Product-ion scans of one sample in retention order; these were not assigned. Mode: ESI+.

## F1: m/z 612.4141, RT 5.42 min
M/Z & height \\
107.083 & 1 \\
133.081 & 1 \\
186.122 & 3 \\
244.181 & 1 \\
255.160 & 1 \\
273.189 & 1 \\
283.264 & 8 \\
284.270 & 4 \\
301.216 & 1 \\
333.190 & 1 \\
355.733 & 1 \\
393.356 & 1 \\
411.361 & 2 \\
429.375 & 2 \\
599.440 & 1 \\
601.418 & 1 \\
609.338 & 6 \\
609.408 & 5 \\
609.921 & 3 \\
610.341 & 3 \\
610.428 & 3 \\
612.413 & 100 \\

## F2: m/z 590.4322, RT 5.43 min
M/Z & height \\
87.039 & 18 \\
99.077 & 17 \\
101.092 & 11 \\
108.082 & 46 \\
115.073 & 15 \\
117.088 & 100 \\
118.090 & 11 \\
137.105 & 60 \\
146.110 & 8 \\
157.119 & 16 \\
166.126 & 27 \\
175.132 & 99 \\
195.147 & 10 \\
204.152 & 39 \\
215.124 & 8 \\
233.175 & 47 \\
262.199 & 11 \\
291.217 & 14 \\
411.359 & 10 \\
425.313 & 9 \\
587.414 & 76 \\
588.416 & 39 \\

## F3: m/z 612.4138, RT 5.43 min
M/Z & height \\
89.055 & 3 \\
117.089 & 2 \\
133.086 & 4 \\
157.100 & 1 \\
175.132 & 3 \\
186.122 & 1 \\
215.146 & 3 \\
283.265 & 21 \\
284.270 & 5 \\
311.222 & 1 \\
331.207 & 1 \\
389.248 & 2 \\
599.426 & 1 \\
609.344 & 4 \\
609.458 & 4 \\
609.845 & 2 \\
610.339 & 2 \\
610.395 & 3 \\
610.441 & 1 \\
610.480 & 1 \\
610.848 & 1 \\
612.413 & 100 \\

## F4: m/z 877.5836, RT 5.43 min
M/Z & height \\
89.053 & 2 \\
178.118 & 1 \\
309.281 & 1 \\
310.288 & 1 \\
401.291 & 1 \\
617.325 & 1 \\
623.498 & 2 \\
701.408 & 1 \\
731.387 & 1 \\
782.282 & 1 \\
807.349 & 1 \\
833.590 & 1 \\
864.586 & 1 \\
873.571 & 7 \\
873.697 & 1 \\
874.020 & 1 \\
874.584 & 7 \\
875.486 & 5 \\
875.573 & 5 \\
875.990 & 3 \\
876.052 & 1 \\
877.583 & 100 \\

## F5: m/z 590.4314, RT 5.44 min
M/Z & height \\
87.039 & 6 \\
99.076 & 9 \\
101.092 & 7 \\
108.082 & 31 \\
115.072 & 9 \\
117.088 & 38 \\
137.105 & 28 \\
146.112 & 5 \\
157.120 & 5 \\
166.126 & 11 \\
175.131 & 43 \\
195.147 & 4 \\
204.153 & 17 \\
233.174 & 22 \\
262.197 & 6 \\
291.216 & 9 \\
587.339 & 5 \\
587.414 & 100 \\
588.415 & 47 \\

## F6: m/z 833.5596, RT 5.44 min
M/Z & height \\
133.084 & 1 \\
166.092 & 1 \\
292.247 & 1 \\
309.274 & 2 \\
310.279 & 1 \\
312.288 & 1 \\
331.166 & 1 \\
337.100 & 1 \\
398.333 & 1 \\
427.349 & 1 \\
656.539 & 1 \\
819.558 & 1 \\
829.524 & 4 \\
829.581 & 2 \\
830.069 & 1 \\
830.538 & 2 \\
830.604 & 3 \\
831.480 & 2 \\
831.538 & 4 \\
831.682 & 1 \\
831.966 & 2 \\
833.561 & 100 \\

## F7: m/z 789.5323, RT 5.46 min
M/Z & height \\
133.086 & 1 \\
184.069 & 1 \\
293.211 & 1 \\
309.283 & 1 \\
310.285 & 1 \\
365.136 & 1 \\
457.322 & 1 \\
529.338 & 1 \\
657.452 & 1 \\
731.516 & 1 \\
769.564 & 1 \\
775.523 & 1 \\
785.534 & 2 \\
785.584 & 2 \\
786.432 & 1 \\
786.508 & 1 \\
786.547 & 1 \\
787.426 & 1 \\
787.466 & 1 \\
787.563 & 3 \\
787.942 & 1 \\
789.533 & 100 \\

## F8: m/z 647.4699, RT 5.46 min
M/Z & height \\
89.055 & 1 \\
133.088 & 1 \\
147.115 & 1 \\
177.113 & 1 \\
199.125 & 1 \\
295.225 & 1 \\
312.238 & 1 \\
333.199 & 1 \\
336.136 & 1 \\
337.103 & 7 \\
338.104 & 2 \\
349.185 & 1 \\
365.115 & 1 \\
504.292 & 1 \\
631.475 & 1 \\
644.378 & 1 \\
644.422 & 2 \\
644.456 & 2 \\
645.110 & 1 \\
645.451 & 4 \\
645.507 & 1 \\
647.471 & 100 \\

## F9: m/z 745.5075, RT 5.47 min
M/Z & height \\
133.087 & 1 \\
217.103 & 1 \\
309.283 & 1 \\
310.282 & 1 \\
365.141 & 1 \\
731.501 & 1 \\
741.462 & 1 \\
741.552 & 1 \\
742.497 & 1 \\
742.552 & 1 \\
743.477 & 1 \\
743.542 & 1 \\
743.906 & 1 \\
745.506 & 100 \\

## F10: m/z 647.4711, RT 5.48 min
M/Z & height \\
89.056 & 1 \\
159.115 & 1 \\
166.087 & 1 \\
177.107 & 3 \\
210.118 & 1 \\
291.228 & 1 \\
302.229 & 1 \\
309.280 & 2 \\
337.105 & 12 \\
338.111 & 1 \\
369.234 & 1 \\
399.308 & 1 \\
482.376 & 1 \\
487.340 & 1 \\
504.310 & 1 \\
618.415 & 1 \\
643.359 & 1 \\
644.466 & 4 \\
645.419 & 5 \\
645.458 & 6 \\
645.880 & 2 \\
647.471 & 100 \\

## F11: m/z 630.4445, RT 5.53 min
M/Z & height \\
81.026 & 19 \\
115.074 & 10 \\
117.088 & 100 \\
157.102 & 28 \\
175.132 & 49 \\
176.133 & 10 \\
186.123 & 87 \\
215.144 & 63 \\
233.176 & 33 \\
244.168 & 33 \\
255.156 & 18 \\
273.185 & 32 \\
291.221 & 13 \\
309.277 & 12 \\
389.250 & 15 \\
447.290 & 11 \\
487.323 & 12 \\
505.330 & 23 \\
621.418 & 25 \\
627.438 & 32 \\
627.921 & 11 \\
628.446 & 18 \\

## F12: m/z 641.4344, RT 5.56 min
M/Z & height \\
117.089 & 1 \\
133.084 & 2 \\
157.126 & 1 \\
186.123 & 1 \\
215.144 & 2 \\
244.163 & 1 \\
273.187 & 2 \\
283.180 & 1 \\
297.282 & 2 \\
325.198 & 3 \\
337.105 & 2 \\
447.301 & 2 \\
503.290 & 2 \\
505.332 & 1 \\
585.399 & 1 \\
638.435 & 1 \\
638.524 & 1 \\
638.871 & 1 \\
638.932 & 1 \\
639.373 & 1 \\
639.461 & 5 \\
641.437 & 100 \\

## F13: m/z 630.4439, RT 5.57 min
M/Z & height \\
81.026 & 29 \\
99.077 & 22 \\
115.074 & 21 \\
117.088 & 84 \\
157.102 & 63 \\
175.131 & 49 \\
185.114 & 35 \\
186.123 & 100 \\
215.145 & 86 \\
233.176 & 51 \\
244.164 & 54 \\
273.185 & 34 \\
302.208 & 22 \\
331.216 & 14 \\
371.240 & 12 \\
389.251 & 29 \\
447.288 & 30 \\
505.337 & 22 \\
563.377 & 20 \\
621.417 & 31 \\
627.452 & 23 \\
628.441 & 14 \\

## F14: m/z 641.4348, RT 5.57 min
M/Z & height \\
81.025 & 1 \\
89.056 & 1 \\
99.077 & 1 \\
117.088 & 2 \\
133.084 & 3 \\
157.102 & 1 \\
175.145 & 1 \\
177.115 & 2 \\
231.168 & 1 \\
273.190 & 2 \\
313.205 & 1 \\
325.196 & 3 \\
331.228 & 1 \\
337.109 & 2 \\
338.112 & 1 \\
421.368 & 1 \\
503.297 & 2 \\
504.297 & 1 \\
621.428 & 1 \\
639.378 & 3 \\
639.451 & 5 \\
641.433 & 100 \\

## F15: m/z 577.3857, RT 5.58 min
M/Z & height \\
87.040 & 2 \\
99.075 & 3 \\
101.056 & 4 \\
109.097 & 2 \\
117.089 & 4 \\
137.102 & 6 \\
261.109 & 3 \\
294.140 & 2 \\
337.101 & 4 \\
340.260 & 2 \\
357.263 & 15 \\
357.336 & 2 \\
358.262 & 6 \\
388.281 & 3 \\
437.230 & 23 \\
438.226 & 6 \\
574.435 & 4 \\
574.472 & 2 \\
575.357 & 9 \\
575.410 & 37 \\
575.853 & 7 \\
577.385 & 100 \\

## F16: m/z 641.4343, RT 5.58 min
M/Z & height \\
81.026 & 1 \\
115.073 & 1 \\
117.087 & 2 \\
124.998 & 1 \\
149.060 & 1 \\
177.113 & 1 \\
186.120 & 1 \\
210.118 & 1 \\
215.146 & 2 \\
244.164 & 1 \\
273.190 & 1 \\
325.199 & 3 \\
331.227 & 1 \\
337.107 & 4 \\
338.111 & 1 \\
503.304 & 1 \\
638.361 & 1 \\
638.443 & 2 \\
638.945 & 3 \\
639.372 & 1 \\
639.452 & 4 \\
641.435 & 100 \\

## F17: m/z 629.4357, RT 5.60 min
M/Z & height \\
81.027 & 53 \\
99.079 & 16 \\
101.094 & 15 \\
115.072 & 48 \\
117.088 & 56 \\
156.094 & 24 \\
157.101 & 26 \\
157.122 & 15 \\
175.133 & 45 \\
185.114 & 100 \\
186.123 & 77 \\
214.137 & 53 \\
215.144 & 33 \\
233.175 & 19 \\
243.159 & 23 \\
244.167 & 17 \\
301.201 & 19 \\
302.211 & 20 \\
387.238 & 32 \\
447.292 & 28 \\
626.416 & 16 \\
627.453 & 26 \\

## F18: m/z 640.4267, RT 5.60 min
M/Z & height \\
89.056 & 3 \\
115.070 & 2 \\
124.077 & 3 \\
133.081 & 2 \\
149.058 & 4 \\
154.111 & 2 \\
161.130 & 2 \\
199.128 & 3 \\
213.051 & 2 \\
273.184 & 2 \\
325.199 & 9 \\
337.105 & 2 \\
465.384 & 2 \\
636.735 & 2 \\
637.348 & 3 \\
637.405 & 3 \\
637.447 & 3 \\
637.492 & 4 \\
637.940 & 3 \\
638.450 & 4 \\
638.513 & 5 \\
640.426 & 100 \\

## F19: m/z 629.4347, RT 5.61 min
M/Z & height \\
81.027 & 24 \\
89.056 & 11 \\
115.072 & 53 \\
117.087 & 28 \\
156.094 & 26 \\
175.133 & 19 \\
177.112 & 14 \\
185.114 & 100 \\
186.123 & 28 \\
214.138 & 35 \\
215.145 & 16 \\
231.156 & 14 \\
243.155 & 30 \\
244.165 & 21 \\
272.180 & 23 \\
291.221 & 11 \\
311.183 & 12 \\
445.279 & 11 \\
626.412 & 29 \\
626.909 & 19 \\
627.399 & 21 \\
627.442 & 32 \\

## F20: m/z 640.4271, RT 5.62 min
M/Z & height \\
81.027 & 3 \\
85.099 & 3 \\
133.085 & 3 \\
134.088 & 3 \\
141.164 & 3 \\
178.115 & 3 \\
215.143 & 4 \\
217.101 & 3 \\
272.185 & 3 \\
325.199 & 8 \\
326.204 & 3 \\
337.104 & 4 \\
465.393 & 6 \\
636.737 & 5 \\
637.362 & 5 \\
637.430 & 11 \\
637.500 & 5 \\
637.928 & 5 \\
638.399 & 4 \\
638.449 & 4 \\
638.500 & 4 \\
640.428 & 100 \\

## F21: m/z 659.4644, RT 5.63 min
M/Z & height \\
81.027 & 25 \\
89.057 & 18 \\
117.088 & 48 \\
133.082 & 30 \\
157.099 & 29 \\
175.132 & 66 \\
186.123 & 75 \\
215.144 & 47 \\
233.174 & 36 \\
244.167 & 36 \\
273.187 & 36 \\
302.213 & 20 \\
331.229 & 14 \\
389.267 & 13 \\
517.311 & 15 \\
643.454 & 25 \\
656.438 & 46 \\
656.470 & 35 \\
656.948 & 28 \\
657.461 & 100 \\
657.935 & 17 \\
659.458 & 31 \\

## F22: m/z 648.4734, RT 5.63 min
M/Z & height \\
99.078 & 8 \\
108.083 & 25 \\
115.071 & 16 \\
117.089 & 53 \\
175.134 & 33 \\
177.106 & 9 \\
204.155 & 17 \\
204.990 & 8 \\
232.984 & 11 \\
233.176 & 20 \\
251.001 & 8 \\
262.196 & 13 \\
278.991 & 46 \\
337.104 & 100 \\
338.109 & 13 \\
465.191 & 14 \\
521.248 & 15 \\
577.312 & 12 \\
645.458 & 22 \\
646.073 & 9 \\
646.410 & 13 \\
646.460 & 14 \\

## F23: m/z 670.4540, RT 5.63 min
M/Z & height \\
85.098 & 4 \\
117.089 & 6 \\
133.084 & 4 \\
175.128 & 3 \\
177.108 & 6 \\
277.174 & 3 \\
315.292 & 3 \\
333.198 & 3 \\
365.134 & 11 \\
407.207 & 7 \\
572.015 & 3 \\
642.410 & 3 \\
666.439 & 4 \\
667.399 & 9 \\
667.456 & 21 \\
667.512 & 45 \\
667.885 & 3 \\
667.978 & 3 \\
668.408 & 5 \\
668.456 & 8 \\
668.514 & 25 \\
670.456 & 100 \\

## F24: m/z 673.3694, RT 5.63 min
M/Z & height \\
407.208 & 12 \\
663.420 & 5 \\
663.907 & 4 \\
670.089 & 17 \\
670.457 & 100 \\
670.765 & 15 \\
670.959 & 67 \\
671.098 & 13 \\
671.458 & 50 \\
673.371 & 63 \\

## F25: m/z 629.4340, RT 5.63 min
M/Z & height \\
81.027 & 11 \\
115.073 & 23 \\
117.089 & 22 \\
133.080 & 10 \\
175.136 & 11 \\
185.116 & 31 \\
186.122 & 9 \\
214.134 & 10 \\
215.138 & 10 \\
233.173 & 10 \\
243.161 & 9 \\
389.248 & 9 \\
447.295 & 10 \\
487.352 & 12 \\
562.371 & 9 \\
563.375 & 9 \\
619.393 & 18 \\
626.409 & 100 \\
626.912 & 79 \\
627.353 & 14 \\
627.436 & 54 \\
627.910 & 11 \\

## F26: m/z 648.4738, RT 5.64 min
M/Z & height \\
87.041 & 12 \\
99.076 & 11 \\
108.083 & 28 \\
117.088 & 100 \\
137.104 & 28 \\
146.109 & 10 \\
157.120 & 10 \\
166.126 & 11 \\
175.131 & 80 \\
176.135 & 19 \\
195.147 & 16 \\
204.153 & 44 \\
233.175 & 46 \\
262.194 & 20 \\
278.992 & 17 \\
291.219 & 18 \\
337.107 & 72 \\
338.112 & 9 \\
521.268 & 10 \\
577.313 & 21 \\
645.489 & 26 \\
646.444 & 10 \\

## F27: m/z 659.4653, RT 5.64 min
M/Z & height \\
81.027 & 30 \\
89.056 & 22 \\
115.073 & 27 \\
117.087 & 94 \\
157.101 & 54 \\
175.133 & 71 \\
186.124 & 100 \\
215.145 & 60 \\
233.176 & 56 \\
244.167 & 55 \\
273.188 & 29 \\
291.215 & 22 \\
389.251 & 20 \\
447.289 & 21 \\
505.335 & 21 \\
563.374 & 20 \\
643.456 & 21 \\
655.750 & 21 \\
656.442 & 39 \\
657.454 & 64 \\
657.484 & 68 \\
659.460 & 28 \\

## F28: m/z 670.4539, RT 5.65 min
M/Z & height \\
133.080 & 2 \\
215.016 & 2 \\
233.180 & 2 \\
244.170 & 3 \\
271.076 & 2 \\
301.218 & 2 \\
325.195 & 2 \\
363.914 & 2 \\
365.138 & 2 \\
407.202 & 2 \\
605.382 & 2 \\
663.424 & 4 \\
666.442 & 2 \\
667.385 & 5 \\
667.438 & 10 \\
667.511 & 14 \\
667.903 & 4 \\
667.964 & 4 \\
668.371 & 2 \\
668.444 & 2 \\
668.505 & 9 \\
670.456 & 100 \\

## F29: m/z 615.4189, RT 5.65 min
M/Z & height \\
81.027 & 20 \\
87.039 & 64 \\
89.056 & 20 \\
115.074 & 26 \\
117.092 & 29 \\
133.082 & 34 \\
169.029 & 16 \\
175.132 & 45 \\
186.120 & 17 \\
200.123 & 71 \\
229.141 & 20 \\
258.167 & 19 \\
261.174 & 23 \\
287.183 & 18 \\
327.199 & 18 \\
418.255 & 17 \\
475.286 & 16 \\
597.510 & 17 \\
612.409 & 90 \\
612.908 & 35 \\
613.429 & 100 \\
615.425 & 73 \\

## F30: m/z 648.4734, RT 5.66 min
M/Z & height \\
99.078 & 14 \\
101.095 & 6 \\
108.083 & 51 \\
115.072 & 17 \\
117.088 & 85 \\
133.084 & 8 \\
137.104 & 39 \\
146.111 & 8 \\
157.120 & 11 \\
166.126 & 45 \\
175.132 & 100 \\
176.137 & 7 \\
195.147 & 13 \\
204.154 & 45 \\
233.174 & 57 \\
262.197 & 23 \\
278.988 & 6 \\
291.216 & 23 \\
337.104 & 35 \\
349.258 & 7 \\
367.269 & 9 \\
645.480 & 17 \\

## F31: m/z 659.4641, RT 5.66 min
M/Z & height \\
81.026 & 16 \\
87.040 & 17 \\
99.078 & 15 \\
101.094 & 14 \\
117.088 & 87 \\
157.103 & 28 \\
175.131 & 79 \\
186.122 & 100 \\
215.143 & 81 \\
233.174 & 36 \\
244.164 & 48 \\
273.188 & 32 \\
331.227 & 24 \\
389.255 & 18 \\
447.290 & 24 \\
505.334 & 32 \\
563.373 & 25 \\
621.416 & 22 \\
655.751 & 21 \\
656.078 & 18 \\
656.425 & 24 \\
657.475 & 24 \\

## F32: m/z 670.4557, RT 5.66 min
M/Z & height \\
89.055 & 2 \\
117.086 & 1 \\
133.084 & 2 \\
215.018 & 2 \\
215.142 & 2 \\
244.170 & 2 \\
273.186 & 2 \\
325.194 & 3 \\
365.143 & 2 \\
407.195 & 1 \\
563.374 & 1 \\
649.470 & 1 \\
659.472 & 1 \\
663.430 & 1 \\
663.924 & 1 \\
667.385 & 3 \\
667.467 & 4 \\
667.507 & 8 \\
667.982 & 2 \\
668.388 & 1 \\
668.517 & 4 \\
670.454 & 100 \\

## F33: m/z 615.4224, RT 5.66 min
M/Z & height \\
81.028 & 35 \\
85.096 & 14 \\
87.040 & 50 \\
89.054 & 22 \\
117.085 & 16 \\
133.084 & 51 \\
137.102 & 15 \\
171.097 & 18 \\
177.112 & 15 \\
200.120 & 98 \\
203.017 & 17 \\
229.140 & 18 \\
261.169 & 17 \\
426.349 & 15 \\
459.277 & 22 \\
473.276 & 18 \\
595.484 & 17 \\
599.427 & 15 \\
612.413 & 91 \\
612.906 & 25 \\
613.426 & 100 \\
613.461 & 93 \\

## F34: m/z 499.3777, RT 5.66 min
M/Z & height \\
105.032 & 1 \\
105.069 & 1 \\
109.101 & 1 \\
125.091 & 1 \\
153.124 & 1 \\
177.118 & 3 \\
191.105 & 1 \\
230.181 & 1 \\
241.072 & 1 \\
244.151 & 1 \\
247.106 & 1 \\
263.234 & 1 \\
267.178 & 1 \\
270.160 & 1 \\
281.067 & 1 \\
321.276 & 2 \\
381.276 & 3 \\
465.374 & 1 \\
496.370 & 1 \\
497.258 & 1 \\
497.375 & 11 \\
499.377 & 100 \\

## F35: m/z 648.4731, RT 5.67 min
M/Z & height \\
87.042 & 9 \\
99.076 & 17 \\
101.093 & 10 \\
108.083 & 53 \\
115.072 & 17 \\
117.088 & 78 \\
118.091 & 8 \\
137.104 & 50 \\
157.120 & 13 \\
166.126 & 29 \\
175.132 & 100 \\
176.135 & 8 \\
195.148 & 14 \\
204.154 & 57 \\
233.175 & 64 \\
251.185 & 6 \\
262.197 & 16 \\
291.216 & 17 \\
337.105 & 28 \\
367.267 & 10 \\
425.316 & 7 \\
645.485 & 10 \\

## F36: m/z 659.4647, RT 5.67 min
M/Z & height \\
81.027 & 17 \\
99.076 & 18 \\
101.092 & 10 \\
117.089 & 79 \\
157.101 & 32 \\
157.123 & 11 \\
175.132 & 43 \\
186.122 & 100 \\
215.144 & 51 \\
233.175 & 28 \\
244.166 & 41 \\
273.186 & 23 \\
291.219 & 13 \\
302.210 & 14 \\
302.710 & 15 \\
389.255 & 23 \\
447.294 & 30 \\
505.332 & 29 \\
563.380 & 12 \\
621.423 & 19 \\
656.446 & 11 \\
657.488 & 24 \\

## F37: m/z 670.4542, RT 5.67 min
M/Z & height \\
99.078 & 1 \\
133.083 & 2 \\
175.131 & 2 \\
177.114 & 2 \\
186.124 & 2 \\
215.020 & 2 \\
233.176 & 1 \\
302.205 & 1 \\
345.164 & 1 \\
401.223 & 1 \\
447.296 & 1 \\
660.458 & 1 \\
663.914 & 1 \\
667.392 & 2 \\
667.440 & 3 \\
667.476 & 3 \\
667.513 & 4 \\
667.981 & 1 \\
668.411 & 1 \\
668.505 & 2 \\
668.784 & 1 \\
670.456 & 100 \\

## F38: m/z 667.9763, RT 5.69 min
M/Z & height \\
117.088 & 8 \\
186.123 & 8 \\
215.144 & 7 \\
233.174 & 6 \\
244.165 & 5 \\
273.182 & 5 \\
323.090 & 5 \\
365.139 & 7 \\
401.215 & 7 \\
401.287 & 8 \\
445.310 & 6 \\
505.336 & 4 \\
664.444 & 13 \\
664.947 & 6 \\
665.438 & 100 \\
665.754 & 12 \\
666.083 & 5 \\
666.440 & 50 \\
667.980 & 6 \\

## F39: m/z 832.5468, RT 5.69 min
M/Z & height \\
133.084 & 9 \\
147.093 & 3 \\
151.112 & 3 \\
177.111 & 6 \\
184.076 & 3 \\
277.193 & 3 \\
365.133 & 3 \\
421.248 & 3 \\
491.366 & 3 \\
641.382 & 3 \\
775.537 & 4 \\
778.161 & 3 \\
819.568 & 10 \\
820.568 & 3 \\
828.559 & 11 \\
829.020 & 5 \\
829.042 & 5 \\
829.551 & 12 \\
829.607 & 7 \\
830.065 & 10 \\
830.561 & 13 \\
832.547 & 100 \\

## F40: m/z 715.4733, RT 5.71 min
M/Z & height \\
85.096 & 7 \\
89.055 & 12 \\
117.089 & 7 \\
133.083 & 14 \\
177.111 & 4 \\
233.174 & 6 \\
272.173 & 4 \\
313.311 & 4 \\
323.237 & 4 \\
327.329 & 5 \\
549.334 & 4 \\
577.396 & 4 \\
685.440 & 4 \\
707.436 & 5 \\
711.421 & 6 \\
711.478 & 7 \\
712.423 & 4 \\
712.468 & 5 \\
712.538 & 11 \\
712.992 & 9 \\
713.513 & 10 \\
715.475 & 100 \\

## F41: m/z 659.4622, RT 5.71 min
M/Z & height \\
81.027 & 40 \\
99.077 & 29 \\
115.073 & 44 \\
117.088 & 57 \\
156.096 & 16 \\
157.102 & 33 \\
175.132 & 45 \\
185.116 & 81 \\
186.123 & 100 \\
214.136 & 45 \\
215.146 & 62 \\
233.173 & 36 \\
243.157 & 23 \\
244.164 & 46 \\
273.186 & 40 \\
389.251 & 27 \\
447.297 & 19 \\
505.336 & 18 \\
563.378 & 19 \\
621.420 & 20 \\
655.752 & 19 \\
657.483 & 30 \\

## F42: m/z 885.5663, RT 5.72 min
M/Z & height \\
367.114 & 2 \\
455.169 & 2 \\
489.330 & 2 \\
515.345 & 2 \\
533.368 & 4 \\
534.371 & 2 \\
551.311 & 1 \\
577.394 & 8 \\
578.391 & 2 \\
621.412 & 2 \\
640.359 & 1 \\
810.546 & 1 \\
864.575 & 2 \\
865.596 & 2 \\
866.602 & 2 \\
881.553 & 3 \\
881.606 & 5 \\
881.662 & 2 \\
882.048 & 2 \\
882.565 & 3 \\
883.581 & 25 \\
885.567 & 100 \\

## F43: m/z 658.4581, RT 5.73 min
M/Z & height \\
81.027 & 35 \\
115.072 & 59 \\
117.088 & 44 \\
156.093 & 17 \\
157.104 & 19 \\
175.130 & 26 \\
185.115 & 100 \\
186.123 & 68 \\
214.137 & 60 \\
215.144 & 44 \\
233.173 & 31 \\
243.158 & 41 \\
244.165 & 35 \\
272.181 & 21 \\
273.185 & 20 \\
387.234 & 18 \\
389.253 & 19 \\
447.299 & 18 \\
655.427 & 54 \\
655.750 & 31 \\
656.091 & 24 \\
656.426 & 40 \\

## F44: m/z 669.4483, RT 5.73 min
M/Z & height \\
89.055 & 5 \\
133.084 & 7 \\
157.120 & 3 \\
166.094 & 3 \\
177.114 & 3 \\
185.120 & 3 \\
227.124 & 3 \\
235.159 & 3 \\
301.202 & 3 \\
313.313 & 4 \\
365.138 & 3 \\
366.141 & 3 \\
402.288 & 5 \\
663.431 & 3 \\
665.430 & 5 \\
665.487 & 7 \\
666.076 & 4 \\
666.444 & 24 \\
666.961 & 3 \\
667.414 & 7 \\
667.478 & 14 \\
669.447 & 100 \\

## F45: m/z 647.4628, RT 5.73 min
M/Z & height \\
87.040 & 47 \\
99.077 & 31 \\
101.092 & 20 \\
108.082 & 87 \\
115.074 & 64 \\
117.088 & 87 \\
137.104 & 61 \\
157.124 & 19 \\
166.127 & 52 \\
175.131 & 100 \\
177.110 & 18 \\
195.146 & 18 \\
200.125 & 30 \\
204.153 & 54 \\
233.176 & 77 \\
262.201 & 17 \\
291.218 & 25 \\
337.104 & 83 \\
367.273 & 20 \\
641.405 & 17 \\
644.477 & 40 \\
645.488 & 66 \\

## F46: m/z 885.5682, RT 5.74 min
M/Z & height \\
85.095 & 2 \\
323.083 & 2 \\
489.346 & 2 \\
499.183 & 2 \\
507.269 & 1 \\
515.350 & 3 \\
533.360 & 6 \\
577.394 & 7 \\
578.394 & 2 \\
595.320 & 2 \\
639.351 & 3 \\
810.542 & 2 \\
864.579 & 2 \\
865.587 & 2 \\
881.552 & 2 \\
881.611 & 4 \\
882.520 & 2 \\
882.613 & 3 \\
883.571 & 33 \\
885.567 & 100 \\

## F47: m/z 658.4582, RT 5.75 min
M/Z & height \\
81.027 & 13 \\
89.057 & 8 \\
101.094 & 9 \\
115.072 & 27 \\
117.088 & 22 \\
156.094 & 15 \\
157.101 & 12 \\
175.133 & 10 \\
185.115 & 44 \\
186.121 & 22 \\
214.137 & 18 \\
215.144 & 14 \\
243.156 & 12 \\
272.180 & 9 \\
445.278 & 10 \\
447.290 & 9 \\
655.429 & 100 \\
655.752 & 15 \\
655.933 & 58 \\
656.086 & 17 \\
656.434 & 50 \\
656.938 & 14 \\

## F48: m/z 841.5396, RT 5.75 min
M/Z & height \\
133.082 & 1 \\
177.113 & 2 \\
227.198 & 3 \\
367.109 & 1 \\
455.166 & 2 \\
471.329 & 3 \\
489.342 & 3 \\
515.355 & 2 \\
533.364 & 9 \\
534.369 & 3 \\
577.397 & 3 \\
595.321 & 4 \\
820.566 & 2 \\
821.566 & 2 \\
837.512 & 2 \\
837.578 & 5 \\
837.628 & 2 \\
838.018 & 3 \\
838.548 & 2 \\
838.640 & 2 \\
839.557 & 13 \\
841.539 & 100 \\

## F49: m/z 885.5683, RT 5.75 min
M/Z & height \\
367.116 & 1 \\
455.169 & 3 \\
499.180 & 2 \\
533.360 & 3 \\
577.393 & 5 \\
595.320 & 1 \\
621.352 & 1 \\
639.337 & 2 \\
864.594 & 3 \\
881.607 & 3 \\
881.644 & 3 \\
882.061 & 1 \\
882.577 & 2 \\
883.579 & 30 \\
883.866 & 1 \\
885.567 & 100 \\

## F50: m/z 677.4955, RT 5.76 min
M/Z & height \\
99.076 & 12 \\
108.085 & 21 \\
117.087 & 79 \\
133.084 & 15 \\
137.105 & 21 \\
146.110 & 15 \\
157.122 & 20 \\
166.126 & 13 \\
175.132 & 97 \\
204.152 & 54 \\
233.174 & 59 \\
262.198 & 17 \\
291.214 & 26 \\
337.103 & 36 \\
365.137 & 62 \\
674.408 & 100 \\
674.487 & 17 \\
674.761 & 43 \\
674.914 & 72 \\
675.099 & 42 \\
675.417 & 49 \\
677.495 & 15 \\

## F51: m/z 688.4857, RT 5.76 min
M/Z & height \\
81.028 & 49 \\
89.054 & 29 \\
99.075 & 29 \\
117.089 & 100 \\
175.129 & 89 \\
177.110 & 51 \\
186.123 & 95 \\
215.145 & 91 \\
233.177 & 37 \\
244.166 & 52 \\
273.189 & 37 \\
389.252 & 42 \\
447.291 & 71 \\
505.339 & 36 \\
563.376 & 50 \\
679.460 & 52 \\
684.770 & 58 \\
685.102 & 42 \\
685.452 & 93 \\
686.451 & 64 \\
686.490 & 49 \\
686.961 & 32 \\

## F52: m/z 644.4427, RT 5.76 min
M/Z & height \\
81.027 & 29 \\
85.097 & 23 \\
87.039 & 42 \\
108.084 & 28 \\
117.087 & 36 \\
133.083 & 42 \\
137.105 & 28 \\
169.026 & 24 \\
175.131 & 24 \\
200.120 & 44 \\
203.123 & 34 \\
229.143 & 28 \\
233.175 & 22 \\
261.172 & 23 \\
359.207 & 29 \\
640.746 & 50 \\
641.071 & 37 \\
641.408 & 63 \\
641.453 & 100 \\
641.883 & 28 \\
642.423 & 85 \\
642.922 & 53 \\

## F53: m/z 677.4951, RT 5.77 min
M/Z & height \\
99.077 & 16 \\
108.083 & 44 \\
115.073 & 19 \\
117.088 & 87 \\
118.092 & 11 \\
137.105 & 28 \\
157.120 & 15 \\
166.126 & 24 \\
175.132 & 100 \\
195.148 & 21 \\
204.152 & 53 \\
233.174 & 85 \\
262.197 & 21 \\
291.215 & 14 \\
365.132 & 20 \\
483.356 & 11 \\
674.406 & 58 \\
674.767 & 27 \\
674.916 & 39 \\
675.100 & 27 \\
675.411 & 28 \\
675.482 & 17 \\

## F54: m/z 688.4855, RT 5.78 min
M/Z & height \\
81.028 & 14 \\
99.077 & 22 \\
117.089 & 62 \\
157.102 & 28 \\
175.132 & 51 \\
177.116 & 13 \\
186.123 & 100 \\
215.145 & 43 \\
233.171 & 28 \\
244.166 & 57 \\
273.188 & 44 \\
302.204 & 14 \\
313.200 & 14 \\
331.227 & 17 \\
389.249 & 29 \\
447.292 & 26 \\
505.338 & 23 \\
563.378 & 21 \\
679.465 & 20 \\
685.465 & 21 \\
686.485 & 14 \\
688.491 & 37 \\

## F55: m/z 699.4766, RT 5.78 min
M/Z & height \\
87.038 & 2 \\
89.055 & 2 \\
117.088 & 2 \\
133.084 & 3 \\
155.096 & 2 \\
177.108 & 1 \\
186.123 & 2 \\
213.049 & 2 \\
233.175 & 3 \\
265.161 & 2 \\
311.296 & 2 \\
415.235 & 1 \\
621.422 & 1 \\
687.488 & 2 \\
696.422 & 21 \\
696.930 & 12 \\
697.006 & 4 \\
697.432 & 8 \\
697.497 & 6 \\
697.933 & 2 \\
697.972 & 1 \\
699.475 & 100 \\

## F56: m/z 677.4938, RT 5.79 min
M/Z & height \\
87.040 & 13 \\
99.076 & 18 \\
101.092 & 12 \\
108.083 & 56 \\
115.072 & 24 \\
117.088 & 83 \\
133.082 & 10 \\
137.104 & 55 \\
157.122 & 14 \\
166.127 & 38 \\
175.131 & 100 \\
195.144 & 18 \\
204.154 & 46 \\
233.174 & 68 \\
262.196 & 24 \\
291.218 & 28 \\
365.136 & 19 \\
367.268 & 14 \\
674.411 & 33 \\
674.911 & 24 \\
675.098 & 16 \\
675.420 & 25 \\

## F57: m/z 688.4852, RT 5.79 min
M/Z & height \\
81.026 & 23 \\
99.077 & 23 \\
117.088 & 69 \\
133.083 & 20 \\
157.103 & 39 \\
175.131 & 45 \\
186.123 & 100 \\
215.143 & 68 \\
233.174 & 34 \\
244.166 & 47 \\
273.186 & 45 \\
291.219 & 20 \\
302.210 & 29 \\
331.209 & 26 \\
389.253 & 33 \\
447.294 & 45 \\
505.334 & 29 \\
563.376 & 26 \\
621.418 & 23 \\
679.463 & 24 \\
685.459 & 20 \\
688.488 & 32 \\

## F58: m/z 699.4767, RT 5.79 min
M/Z & height \\
89.058 & 2 \\
99.079 & 1 \\
117.087 & 3 \\
133.081 & 3 \\
175.133 & 2 \\
177.111 & 2 \\
186.120 & 2 \\
215.142 & 1 \\
221.137 & 1 \\
273.187 & 1 \\
302.206 & 1 \\
307.237 & 1 \\
331.216 & 1 \\
696.421 & 13 \\
696.510 & 1 \\
696.540 & 2 \\
696.927 & 8 \\
696.995 & 2 \\
697.428 & 4 \\
697.480 & 4 \\
697.926 & 3 \\
699.475 & 100 \\

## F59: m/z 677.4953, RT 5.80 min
M/Z & height \\
87.040 & 24 \\
99.077 & 20 \\
101.092 & 12 \\
108.083 & 75 \\
115.072 & 26 \\
117.088 & 83 \\
137.105 & 63 \\
157.120 & 16 \\
166.126 & 43 \\
175.131 & 100 \\
176.135 & 12 \\
195.147 & 19 \\
204.154 & 51 \\
233.174 & 93 \\
262.196 & 35 \\
291.217 & 32 \\
349.257 & 13 \\
365.137 & 17 \\
367.271 & 12 \\
674.410 & 28 \\
674.915 & 16 \\
675.419 & 21 \\

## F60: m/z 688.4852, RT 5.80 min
M/Z & height \\
81.027 & 19 \\
99.077 & 21 \\
101.092 & 16 \\
115.074 & 26 \\
117.087 & 63 \\
157.102 & 43 \\
175.131 & 58 \\
186.123 & 100 \\
215.144 & 81 \\
233.176 & 38 \\
244.165 & 58 \\
273.187 & 38 \\
291.217 & 19 \\
302.209 & 24 \\
389.251 & 36 \\
447.294 & 47 \\
505.335 & 30 \\
563.375 & 32 \\
621.414 & 23 \\
679.458 & 22 \\
686.449 & 21 \\
686.949 & 21 \\

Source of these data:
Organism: Homo sapiens
MS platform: maXis
Clinical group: healthy
Material: skin
Data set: DrugMetabolism
Keywords: fecal, urine, skin, healthy subjects, drug metabolism
